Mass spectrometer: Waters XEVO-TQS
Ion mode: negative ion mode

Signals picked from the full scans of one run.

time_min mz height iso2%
13.61 421.047 1.9e6 -
13.61 312.798 1.8e6 -
13.66 214.274 2.3e6 -
13.66 221.316 2.0e6 -
13.70 337.124 2.1e6 -
13.70 420.919 1.8e6 -
13.75 225.797 3.0e6 -
13.75 451.646 2.8e6 -
13.75 298.394 2.2e6 -
13.75 312.990 1.9e6 -
13.75 193.019 1.7e6 -
13.79 221.636 3.1e6 -
13.79 225.989 2.9e6 -
13.79 312.862 2.8e6 -
13.79 327.010 2.1e6 -
13.79 217.603 2.0e6 -
13.79 364.971 2.0e6 -
13.83 298.714 3.3e6 -
13.83 179.831 2.7e6 -
13.83 253.261 2.7e6 -
13.83 201.086 2.6e6 -
13.83 225.477 2.5e6 -
13.88 298.778 4.8e6 -
13.88 225.861 3.5e6 -
13.88 298.842 3.5e6 -
13.88 340.261 3.2e6 -
13.88 225.541 2.7e6 -
13.88 61.451 2.3e6 -
13.92 298.458 2.4e6 -
13.97 225.733 3.2e6 -
13.97 217.859 2.6e6 -
13.97 327.138 1.9e6 -
13.97 241.034 1.6e6 -
14.01 156.911 2.6e6 -
14.01 268.818 2.6e6 -
14.01 135.015 2.5e6 -
14.01 134.695 2.3e6 -
14.01 326.561 2.2e6 -
14.10 174.965 3.6e6 -
14.10 225.349 2.5e6 -
14.10 175.029 2.5e6 -
14.10 268.946 2.4e6 -
14.10 269.010 2.0e6 -
14.10 227.206 1.8e6 -
14.14 299.034 3.0e6 -
14.14 151.405 2.7e6 -
14.14 298.970 2.6e6 -
14.14 479.491 2.4e6 -
14.19 312.670 2.8e6 -
14.19 312.606 2.4e6 -
14.19 201.214 2.4e6 -
14.19 421.111 1.8e6 -
14.23 200.765 2.4e6 -
14.23 299.226 1.6e6 -
14.27 140.457 3.0e6 -
14.27 298.586 2.9e6 -
14.27 215.170 2.9e6 -
14.27 299.290 2.5e6 -
14.27 204.223 1.7e6 -
14.32 200.958 2.7e6 -
14.32 253.133 2.3e6 -
14.36 298.650 2.8e6 -
14.36 365.099 2.2e6 -
14.36 134.951 2.2e6 -
14.40 134.823 2.9e6 -
14.40 180.151 2.0e6 -
14.49 326.498 2.7e6 -
14.49 326.626 2.1e6 -
14.49 180.023 2.1e6 -
14.54 147.179 3.2e6 -
14.54 312.990 2.4e6 -
14.54 298.458 2.3e6 -
14.54 192.763 2.2e6 -
14.54 312.734 2.1e6 -
14.54 326.561 2.1e6 -
14.58 327.138 1.8e6 -
14.62 225.925 3.6e6 -
14.76 226.053 2.1e6 -
